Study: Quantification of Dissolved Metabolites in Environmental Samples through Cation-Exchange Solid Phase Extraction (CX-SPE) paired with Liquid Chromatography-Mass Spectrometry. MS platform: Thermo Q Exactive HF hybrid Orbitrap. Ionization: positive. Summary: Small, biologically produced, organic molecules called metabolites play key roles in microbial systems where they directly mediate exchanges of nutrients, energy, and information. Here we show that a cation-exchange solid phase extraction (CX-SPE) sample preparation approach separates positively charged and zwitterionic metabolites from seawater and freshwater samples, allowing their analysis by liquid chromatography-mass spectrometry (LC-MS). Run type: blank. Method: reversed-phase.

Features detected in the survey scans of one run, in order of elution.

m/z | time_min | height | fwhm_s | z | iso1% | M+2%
253.050 | 6.87 | 1.0e5 | 3 | - | - | -
195.118 | 6.88 | 9.1e4 | 3 | - | - | -
134.090 | 6.89 | 2.8e5 | 3 | - | - | -
273.089 | 6.89 | 9.9e4 | 3 | - | - | -
133.084 | 6.89 | 1.6e5 | 3 | - | - | -
301.179 | 6.89 | 1.2e5 | 3 | - | - | -
135.097 | 6.89 | 1.2e5 | 2 | - | - | -
179.107 | 6.89 | 1.1e5 | 10 | - | - | -
191.107 | 6.90 | 2.7e5 | 5 | 1 | 14 | -
299.128 | 6.90 | 1.1e5 | 3 | - | - | -
226.090 | 6.90 | 3.3e5 | 3 | - | - | -
295.173 | 6.90 | 2.2e5 | 3 | - | - | -
147.044 | 6.90 | 1.1e5 | 3 | - | - | -
394.202 | 6.90 | 8.7e4 | 9 | - | - | -
298.157 | 6.91 | 4.2e5 | 3 | 1 | 29 | -
229.086 | 6.91 | 1.3e5 | 6 | - | - | -
241.086 | 6.92 | 1.6e5 | 4 | - | - | -
273.112 | 6.93 | 1.2e5 | 17 | - | - | -
211.079 | 6.93 | 1.1e5 | 4 | - | - | -
175.112 | 6.93 | 3.2e5 | 4 | - | - | -
205.122 | 6.93 | 2.9e5 | 5 | 1 | 14 | -
230.154 | 6.93 | 1.5e5 | 4 | - | - | -
267.069 | 6.93 | 1.1e5 | 3 | - | - | -
225.058 | 6.93 | 1.0e5 | 3 | - | - | -
181.122 | 6.94 | 4.5e5 | 5 | 1 | 12 | -
259.133 | 6.94 | 2.9e5 | 3 | 1 | 21 | -
126.092 | 6.94 | 1.9e5 | 5 | - | - | -
261.109 | 6.94 | 1.8e5 | 3 | - | - | -
234.185 | 6.94 | 2.0e5 | 4 | - | - | -
263.164 | 6.94 | 1.3e5 | 4 | - | - | -
272.186 | 6.95 | 1.0e5 | 3 | - | - | -
221.163 | 6.95 | 9.6e4 | 3 | - | - | -
227.128 | 6.96 | 2.0e5 | 3 | - | - | -
124.041 | 6.96 | 1.2e5 | 22 | - | - | -
227.068 | 6.96 | 9.7e4 | 3 | - | - | -
187.045 | 6.96 | 8.7e4 | 3 | - | - | -
250.144 | 6.96 | 3.9e5 | 3 | 1 | 19 | -
226.180 | 6.97 | 1.2e5 | 4 | - | - | -
194.154 | 6.97 | 4.3e5 | 8 | - | - | -
175.075 | 6.98 | 3.1e5 | 4 | - | - | -
249.149 | 6.98 | 1.8e5 | 5 | - | - | -
165.068 | 6.98 | 9.6e4 | 128 | - | - | -
246.243 | 6.98 | 8.5e4 | 12 | - | - | -
235.169 | 6.99 | 1.1e5 | 4 | - | - | -
165.091 | 6.99 | 3.6e5 | 4 | 1 | 10 | -
257.117 | 7.00 | 1.8e5 | 7 | - | - | -
319.118 | 7.00 | 2.0e5 | 3 | 1 | 19 | -
245.081 | 7.00 | 9.8e4 | 5 | - | - | -
188.563 | 7.01 | 4.1e5 | 21 | - | - | -
235.097 | 7.01 | 3.3e5 | 3 | 1 | 16 | -
275.164 | 7.02 | 1.6e5 | 4 | - | - | -
233.154 | 7.02 | 1.5e5 | 6 | - | - | -
198.565 | 7.02 | 1.2e5 | 3 | - | - | -
277.180 | 7.02 | 1.8e5 | 4 | 1 | 19 | -
221.117 | 7.03 | 2.6e5 | 11 | - | - | -
302.139 | 7.03 | 1.4e5 | 4 | - | - | -
175.112 | 7.03 | 4.4e5 | 4 | 1 | 14 | -
266.175 | 7.04 | 1.4e5 | 5 | - | - | -
394.111 | 7.05 | 8.7e4 | 3 | - | - | -
193.122 | 7.05 | 8.2e4 | 7 | - | - | -
438.083 | 7.05 | 2.9e5 | 12 | - | - | -
187.112 | 7.05 | 8.3e4 | 5 | - | - | -
239.128 | 7.06 | 3.0e5 | 3 | - | - | -
284.186 | 7.06 | 2.3e5 | 3 | - | - | -
261.109 | 7.06 | 3.4e5 | 3 | - | - | -
277.144 | 7.07 | 1.6e5 | 6 | - | - | -
184.568 | 7.07 | 9.4e4 | 3 | - | - | -
303.069 | 7.08 | 3.2e5 | 3 | 1 | 18 | -
348.127 | 7.08 | 2.9e5 | 3 | 1 | 21 | -
265.126 | 7.08 | 1.7e5 | 3 | - | - | -
325.051 | 7.08 | 1.1e5 | 3 | - | - | -
439.087 | 7.08 | 9.4e4 | 9 | - | - | -
440.153 | 7.08 | 8.5e4 | 2 | - | - | -
199.573 | 7.08 | 8.5e4 | 3 | - | - | -
207.102 | 7.09 | 3.6e5 | 4 | 1 | 12 | -
298.157 | 7.09 | 3.0e5 | 3 | 1 | 32 | -
173.096 | 7.09 | 1.2e5 | 3 | - | - | -
197.173 | 7.09 | 1.1e5 | 7 | - | - | -
209.060 | 7.09 | 8.5e4 | 2 | - | - | -
227.070 | 7.09 | 5.2e5 | 3 | 1 | 11 | 25
219.102 | 7.09 | 4.9e5 | 8 | 1 | 15 | -
194.552 | 7.09 | 8.8e4 | 3 | - | - | -
236.120 | 7.10 | 3.3e5 | 3 | 1 | 19 | -
223.115 | 7.10 | 1.3e5 | 4 | - | - | -
428.117 | 7.11 | 3.0e5 | 3 | 1 | 25 | -
490.064 | 7.11 | 1.8e5 | 3 | 1 | 27 | -
393.079 | 7.11 | 1.6e5 | 3 | - | - | -
213.131 | 7.12 | 2.9e5 | 6 | - | - | -
203.147 | 7.12 | 1.9e5 | 13 | - | - | -
299.092 | 7.12 | 1.1e5 | 9 | - | - | -
305.139 | 7.13 | 1.5e5 | 4 | - | - | -
137.096 | 7.13 | 9.2e4 | 4 | - | - | -
165.128 | 7.14 | 3.3e5 | 3 | - | - | -
247.169 | 7.14 | 1.3e5 | 6 | - | - | -
225.091 | 7.14 | 8.3e4 | 6 | - | - | -
282.207 | 7.15 | 1.7e5 | 6 | - | - | -
277.180 | 7.15 | 1.3e5 | 5 | - | - | -
188.107 | 7.16 | 4.3e5 | 4 | 1 | 14 | -
199.573 | 7.16 | 1.0e5 | 3 | - | - | -
274.144 | 7.16 | 1.0e5 | 5 | - | - | -
209.117 | 7.17 | 8.6e4 | 8 | - | - | -
177.091 | 7.17 | 2.3e5 | 7 | - | - | -
352.067 | 7.17 | 1.1e5 | 3 | - | - | -
233.111 | 7.18 | 1.9e5 | 31 | - | - | -
218.154 | 7.18 | 1.1e5 | 4 | - | - | -
260.113 | 7.18 | 1.1e5 | 66 | - | - | -
211.573 | 7.18 | 9.6e4 | 4 | - | - | -
204.066 | 7.18 | 8.8e4 | 3 | - | - | -
178.123 | 7.19 | 1.4e5 | 4 | - | - | -
203.107 | 7.19 | 5.1e5 | 4 | 1 | 15 | -
221.154 | 7.20 | 3.9e5 | 3 | 1 | 16 | -
269.117 | 7.20 | 9.9e4 | 4 | - | - | -
190.123 | 7.21 | 1.3e5 | 4 | - | - | -
260.128 | 7.21 | 1.1e5 | 3 | - | - | -
124.041 | 7.22 | 1.3e5 | 6 | - | - | -
380.186 | 7.22 | 1.0e5 | 3 | - | - | -
188.543 | 7.22 | 9.2e4 | 3 | - | - | -
199.133 | 7.23 | 1.8e5 | 3 | - | - | -
337.144 | 7.23 | 1.8e5 | 3 | - | - | -
275.164 | 7.23 | 1.4e5 | 8 | - | - | -
228.105 | 7.23 | 1.2e5 | 7 | - | - | -
249.091 | 7.23 | 8.8e4 | 2 | - | - | -
217.144 | 7.23 | 4.3e5 | 3 | 1 | 12 | -
211.079 | 7.23 | 4.3e5 | 4 | 1 | 11 | -
194.552 | 7.23 | 3.0e5 | 3 | 2 | 24 | -
212.165 | 7.23 | 2.5e5 | 3 | - | - | -
169.075 | 7.23 | 2.4e5 | 3 | - | - | -
336.159 | 7.23 | 2.4e5 | 9 | 1 | 23 | -
230.175 | 7.23 | 1.8e5 | 3 | - | - | -
189.589 | 7.23 | 1.8e5 | 2 | - | - | -
153.127 | 7.23 | 1.6e5 | 3 | - | - | -
256.137 | 7.23 | 1.2e5 | 3 | - | - | -
306.080 | 7.23 | 1.1e5 | 2 | - | - | -
174.039 | 7.23 | 1.0e5 | 2 | - | - | -
135.117 | 7.23 | 1.0e5 | 3 | - | - | -
296.117 | 7.23 | 9.6e4 | 3 | - | - | -
502.100 | 7.24 | 1.5e5 | 3 | - | - | -
543.127 | 7.24 | 8.7e4 | 2 | - | - | -
244.170 | 7.24 | 1.8e5 | 3 | - | - | -
461.103 | 7.25 | 2.4e5 | 2 | 1 | 26 | -
393.116 | 7.25 | 1.0e5 | 2 | - | - | -
518.095 | 7.25 | 4.2e5 | 3 | 1 | 35 | -
198.565 | 7.25 | 2.0e5 | 3 | 2 | 19 | -
237.089 | 7.25 | 1.1e5 | 3 | - | - | -
260.165 | 7.25 | 9.9e4 | 5 | - | - | -
252.123 | 7.25 | 9.8e4 | 3 | - | - | -
256.046 | 7.26 | 1.5e5 | 25 | - | - | -
261.185 | 7.26 | 1.3e5 | 3 | - | - | -
271.079 | 7.26 | 1.2e5 | 3 | - | - | -
257.117 | 7.28 | 1.7e5 | 4 | - | - | -
199.566 | 7.28 | 1.1e5 | 34 | - | - | -
235.115 | 7.28 | 3.2e5 | 5 | 1 | 17 | -
186.556 | 7.28 | 2.2e5 | 4 | 2 | 21 | -
221.081 | 7.28 | 1.2e5 | 3 | - | - | -
204.138 | 7.28 | 8.6e4 | 4 | - | - | -
277.180 | 7.29 | 3.3e5 | 3 | 1 | 18 | -
225.094 | 7.29 | 2.9e5 | 3 | 1 | 13 | -
217.086 | 7.29 | 2.6e5 | 3 | 1 | 16 | -
322.238 | 7.29 | 1.1e5 | 4 | - | - | -
210.091 | 7.30 | 3.8e5 | 3 | 1 | 11 | -
207.084 | 7.30 | 2.4e5 | 4 | - | - | -
220.079 | 7.30 | 1.1e5 | 26 | - | - | -
319.154 | 7.30 | 3.2e5 | 3 | 1 | 18 | -
364.191 | 7.30 | 1.7e5 | 7 | - | - | -
253.086 | 7.30 | 1.3e5 | 4 | - | - | -
287.128 | 7.30 | 1.3e5 | 10 | - | - | -
188.563 | 7.31 | 3.9e5 | 8 | - | - | -
188.563 | 7.32 | 3.4e5 | 1 | - | - | -
201.091 | 7.32 | 1.0e5 | 7 | - | - | -
281.081 | 7.33 | 3.3e5 | 3 | 1 | 14 | -
299.091 | 7.33 | 1.5e5 | 7 | - | - | -
210.049 | 7.33 | 1.2e5 | 3 | - | - | -
239.016 | 7.34 | 5.5e5 | 3 | 1 | 14 | -
243.102 | 7.34 | 1.8e5 | 5 | - | - | -
348.163 | 7.34 | 1.4e5 | 3 | - | - | -
320.165 | 7.34 | 1.4e5 | 11 | 1 | 32 | -
316.191 | 7.34 | 9.6e4 | 3 | - | - | -
320.132 | 7.34 | 1.8e5 | 3 | 1 | 27 | -
223.064 | 7.34 | 1.0e5 | 4 | - | - | -
177.091 | 7.36 | 4.0e5 | 4 | 1 | 12 | -
227.107 | 7.36 | 2.9e5 | 6 | 1 | 14 | -
312.196 | 7.36 | 1.4e5 | 12 | 1 | 24 | -
267.069 | 7.36 | 1.1e5 | 3 | - | - | -
294.206 | 7.36 | 8.6e4 | 4 | - | - | -
224.201 | 7.37 | 3.9e5 | 23 | 1 | 17 | -
215.557 | 7.38 | 4.7e5 | 3 | 2 | 23 | -
229.086 | 7.38 | 3.5e5 | 5 | 1 | 16 | -
261.185 | 7.38 | 1.1e5 | 4 | - | - | -
389.081 | 7.38 | 9.4e4 | 3 | - | - | -
195.044 | 7.38 | 8.6e4 | 3 | - | - | -
207.102 | 7.39 | 2.3e5 | 6 | - | - | -
290.175 | 7.39 | 2.2e5 | 3 | 1 | 21 | -
209.063 | 7.39 | 1.1e5 | 4 | - | - | -
262.144 | 7.39 | 1.3e5 | 3 | - | - | -
376.154 | 7.39 | 1.1e5 | 3 | 1 | 33 | -
223.115 | 7.40 | 4.1e5 | 6 | 1 | 13 | -
188.563 | 7.40 | 3.6e5 | 3 | - | - | -
227.074 | 7.40 | 2.2e5 | 3 | - | - | -
183.062 | 7.40 | 9.9e4 | 3 | - | - | -
124.544 | 7.41 | 2.6e5 | 82 | - | - | -
178.991 | 7.41 | 8.2e4 | 227 | - | - | -
217.162 | 7.41 | 1.4e5 | 36 | - | - | -
203.147 | 7.41 | 1.3e5 | 5 | - | - | -
142.034 | 7.41 | 1.3e5 | 37 | - | - | -
267.102 | 7.43 | 8.6e4 | 14 | - | - | -
188.563 | 7.44 | 3.7e5 | 3 | - | - | -
277.180 | 7.44 | 1.4e5 | 5 | - | - | -
247.097 | 7.44 | 1.4e5 | 5 | - | - | -
123.545 | 7.44 | 9.0e4 | 33 | - | - | -
193.086 | 7.44 | 8.2e4 | 5 | - | - | -
263.074 | 7.44 | 1.4e5 | 2 | - | - | -
264.160 | 7.45 | 5.4e5 | 3 | 1 | 15 | -
291.159 | 7.45 | 4.6e5 | 3 | 1 | 17 | -
249.185 | 7.45 | 2.6e5 | 3 | 1 | 18 | -
313.144 | 7.45 | 1.0e5 | 4 | - | - | -
271.097 | 7.47 | 3.0e5 | 3 | 1 | 22 | -
253.086 | 7.47 | 2.5e5 | 4 | 1 | 19 | -
247.538 | 7.47 | 1.5e5 | 3 | 2 | 26 | -
298.144 | 7.47 | 1.7e5 | 3 | - | - | -
350.175 | 7.47 | 1.5e5 | 7 | - | - | -
237.094 | 7.47 | 1.2e5 | 3 | - | - | -
268.052 | 7.47 | 9.0e4 | 3 | - | - | -
225.091 | 7.47 | 8.4e4 | 3 | - | - | -
188.563 | 7.48 | 3.4e5 | 5 | - | - | -
294.170 | 7.48 | 1.4e5 | 4 | - | - | -
185.060 | 7.48 | 1.4e5 | 3 | - | - | -
266.139 | 7.48 | 1.2e5 | 3 | - | - | -
205.573 | 7.48 | 2.8e5 | 3 | 2 | 26 | -
175.112 | 7.48 | 1.5e5 | 6 | - | - | -
490.099 | 7.48 | 8.7e4 | 2 | - | - | -
232.170 | 7.49 | 2.4e5 | 3 | 1 | 18 | -
223.097 | 7.49 | 2.4e5 | 3 | - | - | -
231.076 | 7.49 | 1.5e5 | 3 | - | - | -
209.063 | 7.49 | 1.4e5 | 3 | - | - | -
181.048 | 7.49 | 9.2e4 | 61 | - | - | -
198.176 | 7.49 | 8.6e4 | 1 | - | - | -
295.173 | 7.50 | 1.3e5 | 3 | - | - | -
283.097 | 7.50 | 1.0e5 | 5 | - | - | -
183.078 | 7.50 | 8.8e4 | 3 | - | - | -
181.122 | 7.50 | 4.4e5 | 4 | 1 | 11 | -
281.117 | 7.50 | 1.3e5 | 3 | - | - | -
243.138 | 7.50 | 8.8e4 | 5 | - | - | -
215.146 | 7.51 | 4.1e5 | 6 | 1 | 14 | -
271.133 | 7.51 | 3.4e5 | 3 | 1 | 14 | -
299.128 | 7.51 | 2.6e5 | 3 | 1 | 16 | -
271.079 | 7.51 | 1.3e5 | 3 | - | - | -
179.102 | 7.51 | 1.1e5 | 3 | - | - | -
241.227 | 7.51 | 3.4e5 | 3 | 1 | 14 | -
289.144 | 7.51 | 3.2e5 | 3 | 1 | 17 | -
218.152 | 7.51 | 1.7e5 | 4 | - | - | -
259.178 | 7.52 | 1.1e5 | 3 | - | - | -
158.981 | 7.52 | 1.0e5 | 167 | - | - | -
391.332 | 7.52 | 1.0e5 | 3 | - | - | -
168.010 | 7.52 | 8.6e4 | 176 | - | - | -
235.075 | 7.52 | 8.5e4 | 7 | - | - | -
233.117 | 7.52 | 4.6e5 | 6 | 1 | 14 | -
181.068 | 7.52 | 1.6e5 | 3 | - | - | -
278.175 | 7.52 | 1.6e5 | 4 | - | - | -
165.091 | 7.52 | 1.6e5 | 4 | - | - | -
232.578 | 7.52 | 1.3e5 | 3 | - | - | -
188.563 | 7.54 | 3.6e5 | 2 | - | - | -
261.185 | 7.54 | 3.1e5 | 3 | 1 | 21 | -
173.096 | 7.54 | 2.1e5 | 4 | - | - | -
124.041 | 7.54 | 1.3e5 | 17 | - | - | -
158.154 | 7.55 | 4.5e5 | 4 | 1 | 10 | -
331.133 | 7.55 | 3.0e5 | 5 | 1 | 24 | -
306.206 | 7.55 | 1.9e5 | 5 | - | - | -
217.086 | 7.55 | 1.6e5 | 3 | - | - | -
159.080 | 7.55 | 1.3e5 | 6 | - | - | -
286.157 | 7.55 | 9.9e4 | 3 | - | - | -
295.191 | 7.55 | 9.8e4 | 3 | - | - | -
336.159 | 7.55 | 9.6e4 | 8 | - | - | -
336.196 | 7.55 | 2.0e5 | 3 | 1 | 26 | -
384.181 | 7.55 | 1.7e5 | 6 | 1 | 24 | -
283.130 | 7.55 | 8.7e4 | 4 | - | - | -
169.562 | 7.56 | 1.1e5 | 3 | - | - | -
190.123 | 7.56 | 2.9e5 | 3 | - | - | -
235.096 | 7.56 | 1.1e5 | 14 | - | - | -
218.581 | 7.57 | 1.3e5 | 3 | - | - | -
257.117 | 7.57 | 4.8e5 | 4 | 1 | 18 | -
439.121 | 7.58 | 2.4e5 | 2 | 1 | 25 | -
409.111 | 7.58 | 2.1e5 | 2 | - | - | -
199.075 | 7.58 | 1.8e5 | 3 | - | - | -
166.065 | 7.58 | 1.0e5 | 95 | - | - | -
303.123 | 7.59 | 5.2e5 | 3 | 1 | 17 | -
177.127 | 7.59 | 2.5e5 | 3 | - | - | -
232.578 | 7.59 | 1.7e5 | 3 | - | - | -
207.560 | 7.59 | 1.3e5 | 2 | - | - | -
196.052 | 7.60 | 3.1e5 | 3 | 2 | 20 | -
216.565 | 7.60 | 2.5e5 | 3 | 2 | 22 | -
281.081 | 7.61 | 1.1e5 | 3 | - | - | -
299.092 | 7.61 | 1.7e5 | 3 | - | - | -
172.170 | 7.61 | 1.6e5 | 4 | - | - | -
221.154 | 7.62 | 3.1e5 | 4 | 1 | 14 | -
189.127 | 7.62 | 2.7e5 | 5 | - | - | -
245.154 | 7.62 | 1.0e5 | 5 | - | - | -
270.152 | 7.62 | 9.0e4 | 3 | - | - | -
225.094 | 7.62 | 5.4e5 | 3 | 1 | 14 | -
143.060 | 7.62 | 8.6e4 | 33 | - | - | -
217.122 | 7.63 | 5.6e5 | 5 | 1 | 18 | -
246.243 | 7.63 | 4.2e5 | 22 | 1 | 18 | -
232.170 | 7.63 | 2.2e5 | 4 | 1 | 17 | -
280.191 | 7.63 | 1.3e5 | 5 | - | - | -
188.563 | 7.64 | 3.5e5 | 1 | - | - | -
227.070 | 7.64 | 1.9e5 | 5 | - | - | -
103.038 | 7.64 | 1.1e5 | 57 | - | - | -
241.086 | 7.65 | 2.9e5 | 4 | 1 | 14 | -
281.117 | 7.66 | 5.2e5 | 3 | 1 | 18 | -
124.041 | 7.66 | 1.2e5 | 10 | - | - | -
233.154 | 7.67 | 1.5e5 | 5 | - | - | -
227.146 | 7.67 | 1.3e5 | 5 | - | - | -
181.090 | 7.68 | 1.1e5 | 47 | - | - | -
245.117 | 7.69 | 3.8e5 | 5 | - | - | -
209.096 | 7.69 | 2.1e5 | 3 | - | - | -
227.107 | 7.69 | 1.2e5 | 8 | - | - | -
211.115 | 7.70 | 4.3e5 | 4 | 1 | 16 | -
283.006 | 7.70 | 1.5e5 | 5 | - | - | -
195.549 | 7.70 | 1.1e5 | 5 | - | - | -
237.131 | 7.70 | 9.8e4 | 4 | - | - | -
209.573 | 7.71 | 3.6e5 | 5 | - | - | -
439.121 | 7.71 | 3.6e5 | 3 | 1 | 28 | -
298.042 | 7.71 | 2.6e5 | 4 | - | - | -
180.575 | 7.71 | 2.5e5 | 4 | - | - | -
190.560 | 7.71 | 1.5e5 | 4 | - | - | -
228.062 | 7.71 | 1.4e5 | 6 | - | - | -
180.544 | 7.71 | 1.3e5 | 5 | - | - | -
175.112 | 7.71 | 1.2e5 | 4 | - | - | -
240.159 | 7.71 | 9.8e4 | 2 | - | - | -
246.121 | 7.71 | 8.3e4 | 3 | - | - | -
189.065 | 7.72 | 4.2e5 | 5 | - | - | -
456.148 | 7.72 | 3.0e5 | 3 | 1 | 24 | -
96.053 | 7.72 | 2.5e5 | 4 | - | - | -
237.000 | 7.72 | 2.3e5 | 5 | - | - | -
175.535 | 7.72 | 2.0e5 | 4 | - | - | -
210.572 | 7.72 | 1.5e5 | 5 | - | - | -
200.586 | 7.72 | 1.4e5 | 4 | - | - | -
209.074 | 7.72 | 1.1e5 | 5 | - | - | -
318.555 | 7.72 | 9.7e4 | 4 | - | - | -
120.072 | 7.72 | 9.3e4 | 3 | - | - | -
354.089 | 7.72 | 8.3e4 | 5 | - | - | -
215.087 | 7.72 | 5.2e5 | 4 | - | - | -
271.096 | 7.72 | 4.4e5 | 3 | 1 | 17 | -
277.098 | 7.72 | 3.2e5 | 4 | - | - | -
341.104 | 7.72 | 2.3e5 | 3 | - | - | -
195.050 | 7.72 | 2.2e5 | 4 | - | - | -
254.574 | 7.72 | 1.7e5 | 3 | - | - | -
724.207 | 7.72 | 1.5e5 | 2 | - | - | -
364.117 | 7.72 | 1.4e5 | 4 | - | - | -
371.085 | 7.72 | 1.4e5 | 4 | - | - | -
380.631 | 7.72 | 1.3e5 | 2 | - | - | -
202.043 | 7.72 | 1.3e5 | 3 | - | - | -
487.151 | 7.72 | 1.3e5 | 2 | - | - | -
425.096 | 7.72 | 1.2e5 | 3 | - | - | -
287.071 | 7.72 | 1.1e5 | 2 | - | - | -
252.045 | 7.72 | 9.0e4 | 3 | - | - | -
276.086 | 7.73 | 5.7e5 | 3 | 2 | 30 | -
659.228 | 7.73 | 5.1e5 | 2 | 2 | 76 | -
454.132 | 7.73 | 3.2e5 | 2 | 2 | 79 | -
181.072 | 7.73 | 3.2e5 | 5 | - | - | -
199.053 | 7.73 | 3.1e5 | 4 | - | - | -
259.148 | 7.73 | 3.0e5 | 7 | - | - | -
439.155 | 7.73 | 2.6e5 | 2 | 2 | 53 | -
427.172 | 7.73 | 2.6e5 | 2 | - | - | -
714.178 | 7.73 | 2.6e5 | 2 | 1 | 46 | 45
315.095 | 7.73 | 2.4e5 | 4 | - | - | -
222.492 | 7.73 | 2.1e5 | 2 | - | - | -
197.048 | 7.73 | 2.1e5 | 3 | - | - | -
544.698 | 7.73 | 2.0e5 | 2 | 2 | 59 | -
283.073 | 7.73 | 1.8e5 | 3 | - | - | -
213.277 | 7.73 | 1.4e5 | 4 | - | - | -
180.573 | 7.73 | 1.3e5 | 6 | - | - | -
303.076 | 7.73 | 1.3e5 | 4 | - | - | -
330.059 | 7.73 | 1.3e5 | 4 | - | - | -
198.046 | 7.73 | 1.2e5 | 3 | - | - | -
147.035 | 7.73 | 1.2e5 | 5 | - | - | -
159.560 | 7.73 | 1.1e5 | 5 | - | - | -
355.612 | 7.73 | 1.1e5 | 2 | - | - | -
372.101 | 7.73 | 9.3e4 | 2 | - | - | -
324.032 | 7.73 | 9.2e4 | 4 | - | - | -
331.615 | 7.73 | 8.9e4 | 2 | - | - | -
255.116 | 7.73 | 8.3e4 | 1 | - | - | -
370.066 | 7.73 | 5.6e5 | 5 | 1 | 19 | 39
542.122 | 7.73 | 5.1e5 | 3 | 1 | 33 | 38
317.091 | 7.73 | 3.0e5 | 4 | - | - | -
255.102 | 7.73 | 3.0e5 | 3 | - | - | -
362.113 | 7.73 | 2.6e5 | 3 | 2 | 37 | -
552.151 | 7.73 | 2.4e5 | 3 | - | - | -
449.154 | 7.73 | 2.3e5 | 3 | - | - | -
200.045 | 7.73 | 2.3e5 | 4 | - | - | -
345.086 | 7.73 | 2.2e5 | 4 | - | - | -
353.127 | 7.73 | 2.2e5 | 3 | - | - | -
329.040 | 7.73 | 1.9e5 | 5 | - | - | -
286.073 | 7.73 | 1.8e5 | 3 | - | - | -
247.097 | 7.73 | 1.6e5 | 4 | - | - | -
489.147 | 7.73 | 1.5e5 | 2 | - | - | -
323.091 | 7.73 | 1.4e5 | 4 | - | - | -
233.081 | 7.73 | 1.4e5 | 4 | - | - | -
209.578 | 7.73 | 1.3e5 | 5 | - | - | -
450.083 | 7.73 | 1.3e5 | 4 | - | - | -
314.089 | 7.73 | 1.3e5 | 3 | - | - | -
